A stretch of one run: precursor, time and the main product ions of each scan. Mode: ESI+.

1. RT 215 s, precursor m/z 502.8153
87.0422 80
89.0591 826
90.0630 63
102.0670 54
131.0723 61
133.0853 999
144.0773 209
155.0976 57
166.0908 256
177.1123 652
188.1036 210
199.1255 180
210.1172 186
221.1379 334
232.1304 111
243.1532 105
265.1632 121
309.1856 53
353.2128 62
494.3047 75
494.8022 67
501.2605 234

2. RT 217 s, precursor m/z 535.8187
89.0588 766
131.0696 122
133.0848 999
134.0901 156
144.0784 159
155.1012 144
166.0920 319
177.1115 743
188.1033 227
210.1168 311
221.1400 345
232.1286 264
254.1455 382
265.1648 124
276.1545 171
282.0291 170
298.1721 171
524.8339 150
525.3294 207
527.3071 935
527.8083 308
535.8173 817

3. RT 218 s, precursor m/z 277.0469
115.0708 55
117.0717 76
118.0698 73
135.0790 52
137.0217 82
168.9921 55
178.0784 58
187.9352 52
191.0823 58
205.1349 70
207.0102 58
207.0339 122
219.0087 91
225.0388 52
227.0451 49
230.1353 94
231.8348 104
254.0233 55
256.0651 100
265.0156 79
277.0501 999

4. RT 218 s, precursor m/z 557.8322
89.0593 999
133.0850 803
144.0788 98
166.0906 135
177.1117 554
188.1031 221
210.1164 220
221.1392 236
232.1310 207
254.1425 366
265.1633 134
276.1571 271
320.1788 105
538.3247 110
546.8421 241
547.3478 259
549.3193 629
549.8152 387
550.3206 146
555.3555 265
555.8574 205
557.8326 886

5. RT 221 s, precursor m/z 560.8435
80.0545 82
87.0428 114
89.0592 999
102.0680 140
103.0378 51
117.0926 71
124.0804 95
131.0685 49
133.0852 823
146.0933 158
155.0993 400
168.1056 75
177.1118 789
178.1154 76
199.1246 243
210.1189 67
221.1371 406
243.1505 265
244.1536 61
265.1659 109
353.2188 68
557.8261 61

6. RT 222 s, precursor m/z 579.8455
87.0427 135
89.0593 825
117.0918 86
124.0837 115
133.0853 999
155.0996 223
166.0922 99
177.1128 697
188.1027 272
199.1246 191
221.1378 287
232.1292 186
243.1515 282
254.1450 166
265.1622 118
276.1579 119
568.8535 215
569.3626 91
571.3320 475
571.8378 221
572.3363 155
579.8489 513

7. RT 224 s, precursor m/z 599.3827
87.0430 140
89.0585 999
103.0373 211
117.0900 94
133.0869 671
166.0884 160
175.0956 119
177.1115 503
188.1017 137
210.1174 219
221.1450 265
243.1497 145
300.2224 94
317.6944 99
582.3563 168
590.8638 254
591.3739 96
593.3469 615
593.8449 252
596.3351 124
597.3372 99
599.3821 422

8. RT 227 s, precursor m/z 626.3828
89.0587 328
102.0667 49
133.0857 438
155.0994 110
177.1121 316
221.1393 236
227.9254 53
243.9413 43
245.9385 63
247.9303 51
265.1630 147
289.9455 54
331.9608 54
394.9769 54
540.0042 48
541.0081 130
559.0157 54
622.0343 74
623.0316 999
623.8726 71
624.0338 380
624.3851 48

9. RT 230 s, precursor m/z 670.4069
87.0446 113
89.0593 553
102.0682 110
117.0891 97
133.0868 999
155.0978 167
161.1218 80
166.0897 114
175.0967 106
177.1123 798
199.1255 187
221.1391 443
243.1516 240
254.1404 99
265.1626 142
287.1807 88
309.1910 111
310.1960 82
659.3820 126
659.9028 117
667.8983 328
668.4023 276

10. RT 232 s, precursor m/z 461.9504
80.0553 249
87.0457 67
89.0588 975
102.0667 284
117.0865 83
124.0821 209
131.0676 64
133.0865 999
134.0908 84
144.0744 46
146.0945 241
155.0990 220
166.0923 67
168.1068 128
177.1121 474
188.1039 79
199.1286 85
208.1500 57
221.1392 152
222.1421 41
265.1608 44
299.0904 49

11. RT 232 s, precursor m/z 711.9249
80.0562 68
89.0575 162
131.0712 102
133.0866 574
177.1111 366
204.0850 93
217.1205 106
221.1407 81
254.1449 100
265.1641 174
274.1875 74
276.1538 91
298.1636 72
465.2369 89
524.3223 79
525.2466 70
700.9446 153
703.4188 230
703.9175 251
709.4565 561
709.9485 346
711.9240 999

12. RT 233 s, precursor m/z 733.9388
89.0588 480
133.0851 608
144.0735 150
176.0974 105
177.1124 215
188.1085 89
232.1347 112
263.1563 87
265.1614 123
401.2217 87
560.3552 89
669.0335 127
681.7426 87
722.9393 358
723.4444 87
723.9402 103
725.4255 127
725.9376 434
731.3956 92
731.4571 623
731.9623 516
733.9450 999

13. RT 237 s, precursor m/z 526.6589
80.0540 224
89.0585 473
124.0813 172
131.0682 148
133.0851 999
144.0790 101
146.0933 200
155.0992 133
166.0923 220
168.1075 72
177.1132 564
178.1173 59
188.1044 174
199.1232 62
210.1248 73
215.1266 76
221.1376 213
232.1284 65
243.1431 65
250.8056 68
309.1924 84
481.2682 68

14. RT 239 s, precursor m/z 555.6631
87.0445 111
89.0588 865
102.0728 158
124.0829 82
133.0865 999
144.0746 261
146.0940 193
155.0990 328
166.0895 147
168.1062 93
177.1122 797
188.1029 162
199.1276 256
206.8008 82
210.1173 263
215.1294 255
221.1385 405
232.1310 137
263.1408 83
327.2014 96
353.2072 95
397.2336 93

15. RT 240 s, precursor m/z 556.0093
87.0429 84
89.0596 594
102.0677 175
107.0689 55
117.0931 104
133.0849 999
134.0894 99
144.0728 118
146.0898 101
166.0929 235
177.1122 348
178.1182 87
188.1034 154
199.1234 166
210.1155 71
221.1382 89
232.1286 195
254.1404 131
265.1689 145
276.1548 71
350.6993 66
364.2129 71

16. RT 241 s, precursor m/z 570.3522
80.0542 143
89.0608 707
102.0690 256
111.0758 121
124.0784 143
131.0667 103
133.0848 999
144.0717 183
146.0956 189
155.0979 93
168.1084 167
175.0950 121
177.1123 733
188.1026 391
199.1261 101
210.1170 97
221.1354 370
232.1290 218
243.1477 173
265.1609 125
285.8522 99
287.1695 115

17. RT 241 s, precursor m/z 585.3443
80.0545 174
87.0452 214
89.0588 571
133.0874 999
144.0778 150
146.0936 150
155.0991 209
166.0924 185
167.0999 174
177.1095 624
188.1043 308
210.1143 244
215.1272 388
221.1378 201
243.1494 212
276.1557 195
303.1831 147
378.2591 147
567.3353 214
578.0135 204
578.3451 214
585.3464 303

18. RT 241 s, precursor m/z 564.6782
80.0521 97
87.0447 158
89.0586 794
102.0683 162
124.0797 382
131.0692 114
133.0841 851
146.0977 215
155.0976 205
177.1115 999
188.1023 122
199.1250 329
200.1320 89
221.1385 201
265.1541 116
280.1142 81
309.1930 114
379.2573 87
398.2539 110
465.1336 75
556.6698 81
561.3580 77

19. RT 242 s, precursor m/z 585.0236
89.0587 767
124.0790 212
133.0847 999
134.0884 113
166.0912 309
177.1136 523
188.1049 190
212.1381 91
215.1305 85
221.1402 525
230.1526 119
232.1308 111
251.1573 85
254.1471 165
258.1478 119
265.1375 97
265.1644 91
311.2034 89
344.2277 93
561.2829 89
567.3546 89
583.2950 91

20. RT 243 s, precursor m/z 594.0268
87.0421 227
89.0582 318
102.0677 137
103.0396 118
124.0821 279
133.0526 181
133.0844 999
155.0985 159
173.0789 115
177.1136 851
188.0985 178
199.1285 137
221.1441 203
235.7896 203
243.1547 219
265.1709 126
270.8364 148
283.1766 153
295.6907 153
343.1761 159
440.3556 156
591.3005 172

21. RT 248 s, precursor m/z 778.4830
79.0555 78
133.0897 87
139.1168 89
209.1629 78
215.1277 999
217.1497 82
259.1505 160
303.1837 172
309.1921 78
375.7188 85
476.4200 80
508.9191 82
564.6416 118
580.6608 120
587.0934 80
613.3668 80
619.8793 80
667.6805 89
714.2711 89
717.4140 80
761.4432 150
778.4834 973

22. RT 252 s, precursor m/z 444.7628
117.0877 928
118.0982 312
133.0963 285
139.1133 330
161.1295 437
175.1326 928
177.1129 366
193.0881 348
193.1226 294
271.2073 508
340.0900 285
386.1754 339
399.0977 330
400.3037 375
424.3243 312
425.2443 330
425.3033 357
426.3381 321
427.7598 375
428.2459 535
428.3160 999
443.2014 348

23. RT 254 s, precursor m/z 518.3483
84.0812 267
89.0557 84
102.0902 160
107.8857 110
124.0835 102
130.0872 685
131.0910 162
133.0851 235
152.1098 84
178.1199 86
188.1012 102
208.1355 84
235.7887 97
329.6759 105
397.2657 105
453.2298 86
501.3336 97
502.3080 136
515.1929 144
515.3640 97
516.3289 217
518.3540 999

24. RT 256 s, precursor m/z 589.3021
87.0430 153
89.0577 183
117.0722 104
168.1096 99
177.1153 93
221.1366 119
265.1601 110
301.1511 117
333.1829 159
343.1672 97
346.1915 243
348.2083 153
404.2006 102
406.2127 150
407.2140 97
464.2119 526
465.2251 495
511.2498 108
551.3512 183
586.3864 110
587.3555 110
589.3066 999

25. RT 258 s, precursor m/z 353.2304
80.9461 88
84.0813 124
137.0985 84
151.1105 96
159.0839 152
171.0055 112
182.1027 132
183.1190 104
191.1035 100
225.9840 92
244.9326 116
247.1744 164
251.1647 148
253.1373 96
289.0510 100
289.2141 100
293.1608 104
295.0953 108
327.1849 136
337.0935 104
337.1854 100
353.2310 999

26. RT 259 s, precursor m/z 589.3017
124.0838 100
299.1362 80
332.1666 107
333.1867 84
334.8123 71
343.1744 77
345.1917 79
346.1917 459
348.2048 213
377.2425 95
392.2019 100
404.1996 84
405.1979 84
407.2158 88
421.2385 205
450.2154 73
464.2142 668
465.2237 566
466.2294 334
467.2280 145
571.2879 80
589.3047 999

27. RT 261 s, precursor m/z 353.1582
95.0477 68
115.0559 79
140.0760 85
151.1166 192
157.1073 82
169.1025 65
180.0921 71
186.1396 65
186.9650 62
187.0840 122
225.1498 62
233.1235 68
235.1284 280
236.1368 65
255.1107 91
292.1920 68
293.1400 141
295.1564 125
326.9626 105
332.1880 76
351.1970 116
353.1585 999

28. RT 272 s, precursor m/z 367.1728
81.0703 71
94.0724 74
107.0855 84
129.1450 142
150.9348 80
163.1067 99
164.0797 111
225.1486 62
239.1433 71
247.1371 105
267.1216 105
286.2389 118
301.0857 80
303.1253 74
307.1456 155
309.1676 155
315.9214 87
349.8625 87
352.2466 80
364.6963 74
365.1562 99
367.1754 999

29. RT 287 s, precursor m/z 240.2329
86.1048 62
89.0582 162
117.0927 57
123.0789 164
137.0937 78
155.1063 67
179.1383 57
184.1776 108
193.1536 67
216.0848 67
240.2338 999

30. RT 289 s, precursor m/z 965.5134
229.9504 22
331.1026 77
361.0747 26
385.0477 26
414.9939 21
415.1183 33
427.1210 36
445.1322 84
446.1352 35
489.1214 57
507.1354 153
508.1367 49
509.1519 30
525.1472 60
630.0342 22
657.3923 36
734.8395 21
846.7195 23
915.3417 21
961.5118 21
962.5085 43
965.5084 999

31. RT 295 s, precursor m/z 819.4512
148.9497 21
190.1067 20
227.1031 19
269.0640 49
281.0627 63
299.0759 69
343.0652 77
361.0744 232
379.0850 30
457.1534 17
465.1008 19
478.4518 48
481.3626 22
517.8193 18
553.3301 19
657.4458 33
735.4023 21
743.4129 22
743.6990 17
800.0907 20
817.4642 20
819.4561 999

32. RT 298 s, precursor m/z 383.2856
171.1378 999
172.1406 102
365.2536 106
381.1850 35

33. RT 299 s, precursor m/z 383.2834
171.1379 999
172.1411 108
365.2531 97

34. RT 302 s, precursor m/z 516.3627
89.0589 40
133.0851 48
171.1379 999
172.1411 108
497.3327 175
498.3364 67
514.3597 256

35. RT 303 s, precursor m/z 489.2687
79.0521 76
85.0672 45
99.0200 44
110.0657 50
121.1001 70
140.8183 65
143.0294 49
145.0667 60
145.1059 55
157.1016 52
219.1353 53
256.1020 45
270.2057 47
295.0197 73
313.2378 102
343.1341 99
363.1638 71
401.1118 60
463.2327 49
487.1949 65
487.3330 58
489.2712 999

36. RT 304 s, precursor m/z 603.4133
89.0599 44
133.0851 68
171.1379 999
172.1410 90
303.2194 31
585.3834 240
586.3864 58
603.4131 112

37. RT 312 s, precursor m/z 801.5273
411.2508 999
412.2540 312
413.2643 153
799.5165 57
801.5294 31

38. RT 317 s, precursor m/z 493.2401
97.1025 78
119.0747 115
121.1018 110
128.0621 94
135.1183 80
225.1304 88
247.0389 80
295.2344 121
331.0812 91
360.2800 118
367.0912 80
368.0906 86
373.1996 121
375.2117 80
383.1109 83
427.1567 99
433.2195 155
435.2372 96
444.1530 142
446.1826 80
491.3163 166
493.2430 999

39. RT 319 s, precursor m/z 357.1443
105.0669 60
107.0839 50
143.0838 44
161.0262 44
177.1633 54
202.1067 46
213.1436 58
254.1928 48
261.2162 65
279.2180 44
285.2270 48
314.1815 117
316.1799 88
323.2359 44
332.3133 73
333.1736 42
333.1964 56
338.2794 63
339.2194 42
355.1682 71
355.2382 90
357.1497 999

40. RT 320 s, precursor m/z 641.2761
129.0718 61
143.0711 50
161.1306 62
199.1488 275
204.0745 53
232.1276 53
239.1727 61
259.1744 59
341.2087 51
459.2287 78
461.2145 149
462.2071 68
493.2536 53
519.2534 96
520.2644 59
521.2372 132
579.2751 111
581.2635 184
582.2658 73
638.3006 49
639.2952 316
641.2780 999

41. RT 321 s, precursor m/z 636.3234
129.0684 173
143.0859 118
145.1022 118
147.1147 137
157.1064 95
171.1179 126
199.1488 999
257.1909 148
259.1720 223
310.1884 89
313.2743 86
399.2202 112
437.2466 97
517.2352 86
519.2791 91
557.2906 141
558.3162 103
559.2795 249
560.2691 131
560.3010 107
580.2808 190
636.3156 107

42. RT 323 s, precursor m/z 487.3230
119.0834 81
155.1424 72
171.1373 74
187.1428 94
193.0882 91
209.1594 74
215.1816 196
233.1911 81
278.2261 85
293.2094 162
353.2423 72
380.2300 79
381.2535 81
386.1486 72
401.1609 104
420.1761 81
426.1450 72
428.3095 102
444.1562 142
484.3063 83
485.3181 106
487.3235 999

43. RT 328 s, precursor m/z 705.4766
119.0827 43
135.1181 54
147.1164 93
163.1478 50
195.1416 74
223.1458 34
225.1654 48
229.1615 34
243.2124 49
247.1677 86
261.1874 35
337.2529 117
338.2599 49
339.2672 75
355.2643 271
356.2660 55
357.2788 999
358.2812 291
371.1603 55
373.2764 176
374.2859 49
375.2893 121

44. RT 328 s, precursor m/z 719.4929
121.0973 32
145.1088 32
147.1143 33
149.1321 46
173.1375 46
195.1386 73
229.1934 63
243.1766 39
285.1898 47
337.2487 51
355.2640 260
356.2654 106
357.2791 999
358.2817 282
359.2845 54
373.2742 290
374.2781 73
375.2776 73
408.3170 59
410.3392 35
413.2593 47
646.2988 32

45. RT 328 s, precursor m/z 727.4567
90.0617 40
133.0849 59
134.0945 68
143.0821 54
148.1220 49
151.1076 48
197.1307 58
225.1694 85
323.2577 59
357.2876 40
371.1613 46
413.2664 919
414.2681 228
415.2798 999
416.2881 367
433.2953 96
434.2966 73
607.2671 59
667.2900 124
723.3211 42
724.4327 46
725.3369 135

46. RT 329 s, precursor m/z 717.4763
119.0870 72
147.1148 78
159.1163 117
183.1259 50
199.1496 115
213.1662 62
225.1645 62
229.1545 51
229.1938 59
243.1790 58
281.1876 51
337.2525 230
338.2593 62
355.2630 999
356.2659 269
357.2789 641
358.2787 151
371.1663 86
373.2735 727
374.2758 323
375.2796 119
405.1559 49

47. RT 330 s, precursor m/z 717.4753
121.1024 83
133.0887 114
155.0871 134
157.1021 114
169.1010 141
183.1159 78
195.1349 95
283.2096 142
284.2150 125
285.1811 137
337.2520 202
338.2569 159
355.2617 700
356.2711 146
357.2757 234
371.1607 253
373.2713 999
374.2808 273
387.1501 92
389.2729 80
405.1635 95
715.3931 81

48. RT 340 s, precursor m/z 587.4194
89.0593 44
133.0853 54
199.1692 999
200.1734 130
569.3895 176
570.3941 52
587.4208 124

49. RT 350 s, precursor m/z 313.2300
137.0290 98
149.1275 61
151.1461 48
157.0811 42
195.1414 77
211.1087 111
249.2258 140
251.2434 45
252.2653 58
261.2261 66
284.1551 87
293.3139 42
297.2382 56
311.2222 111
313.2335 999

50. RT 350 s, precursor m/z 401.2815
114.9612 48
115.9628 48
119.0845 53
121.0998 70
137.1373 59
161.1329 108
165.1289 84
172.1221 53
182.1016 46
189.1650 48
190.0971 48
197.1320 46
207.1799 76
213.1616 46
226.1734 48
234.9789 55
261.1820 48
265.1594 61
323.2411 65
339.2903 49
399.3159 49
401.2864 999

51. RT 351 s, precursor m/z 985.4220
169.1016 106
197.1318 86
209.1360 97
232.1391 84
261.1715 86
363.2357 199
423.2658 154
454.2970 215
630.3896 82
745.3793 97
805.3703 122
806.3874 102
869.4331 100
923.4150 104
924.4307 113
925.3890 95
926.4467 91
950.0401 91
981.4181 104
981.4720 143
983.4866 97
985.4363 999

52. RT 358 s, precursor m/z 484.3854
85.0999 95
89.0594 442
117.0888 56
133.0846 243
155.0087 39
177.1091 128
229.2172 96
239.1504 35
265.1538 38
273.2455 54
316.0781 38
327.2022 221
339.2966 36
340.2941 178
341.2914 61
350.1018 38
463.3000 36
467.3062 53
467.3564 999
468.3582 196
481.2724 35
484.3867 627

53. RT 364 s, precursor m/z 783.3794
99.1218 69
131.0682 66
135.1174 122
177.1158 120
189.1061 91
483.2772 103
543.3474 64
601.3257 83
603.3128 73
661.3723 155
663.3443 100
666.0859 69
721.3848 62
722.3843 95
723.3733 196
753.9742 64
779.3849 268
780.3784 270
780.4581 86
781.3951 801
781.5148 66
783.3807 999

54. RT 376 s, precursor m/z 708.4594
89.0592 21
133.0852 24
177.1134 20
507.2779 37
705.4250 85
705.9254 70
706.4273 33
708.4597 999

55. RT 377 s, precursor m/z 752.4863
89.0600 27
133.0853 28
227.1996 19
228.2053 21
551.3026 34
749.4537 51
749.9577 37
750.4524 18
752.4866 999

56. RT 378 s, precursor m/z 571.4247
89.0597 43
133.0857 48
227.2010 999
228.2044 151
553.3953 160
554.3986 50
571.4249 90

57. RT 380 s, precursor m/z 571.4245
89.0597 40
133.0851 46
227.2006 999
228.2043 161
553.3934 135
554.3983 38
571.4250 94

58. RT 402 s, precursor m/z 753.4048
189.1653 61
221.1406 71
299.2571 81
307.2641 62
325.2724 84
453.2971 152
513.3220 114
571.3721 51
573.3408 132
633.3669 104
634.3610 86
691.3835 58
692.4190 53
693.3792 209
694.3813 86
695.4019 75
749.4628 289
750.4689 246
751.4244 362
751.4734 241
751.5073 192
753.4026 999

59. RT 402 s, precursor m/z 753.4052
87.0453 28
89.0587 42
157.1199 41
171.1155 34
177.1116 63
325.2686 43
453.3053 83
513.3171 92
514.3270 27
573.3486 97
574.3403 28
631.3811 35
633.3702 92
634.3618 37
691.4017 59
693.3867 211
694.3874 50
749.4717 278
750.1132 25
750.4707 393
751.4247 245
753.4043 999

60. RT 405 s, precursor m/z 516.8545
81.0288 147
89.0587 514
117.0900 257
133.0851 999
166.0887 363
175.1344 246
177.1149 262
183.2110 135
199.1268 131
221.1378 284
232.1281 156
243.1497 151
254.1408 221
255.2320 140
265.1694 140
323.2254 147
417.2412 176
508.3257 167
508.3608 131
508.8463 235
514.3452 156
516.8507 147

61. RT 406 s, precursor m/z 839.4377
89.0587 35
133.0868 68
177.1133 38
213.1641 40
214.1633 39
322.2076 33
539.3365 126
599.3528 125
599.3990 33
600.3580 77
659.3731 92
717.4095 42
719.4022 61
720.4092 64
779.4233 173
780.4075 50
781.4218 71
835.4507 79
836.1364 36
836.4379 49
837.4534 206
839.4440 999

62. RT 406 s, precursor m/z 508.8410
83.0854 49
87.0427 36
89.0586 148
133.0837 323
146.0953 59
166.0885 44
177.1136 102
188.1036 47
221.1368 102
222.1427 49
227.2047 70
243.1252 40
255.2321 999
256.2378 167
305.2078 40
315.2865 45
387.2403 36
447.2702 95
500.8298 77
506.3162 75
507.2956 166
508.8460 66

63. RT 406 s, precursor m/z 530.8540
89.0591 579
99.0767 56
125.1365 56
133.0847 159
144.0795 56
145.0597 56
166.1295 69
177.1102 150
221.1403 130
232.1281 90
233.2271 70
255.2311 999
256.2344 234
311.2266 63
334.1665 72
337.7366 88
345.2122 60
377.2119 60
403.2217 58
421.2387 76
497.3161 83
529.3361 248

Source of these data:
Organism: Homo sapiens
Instrument: maXis
Study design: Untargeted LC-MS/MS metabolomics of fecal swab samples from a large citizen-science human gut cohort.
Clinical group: unhealthy (not otherwise specified)
Material: feces
Extract: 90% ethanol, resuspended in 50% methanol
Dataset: AmericanGut3K dataset
Repository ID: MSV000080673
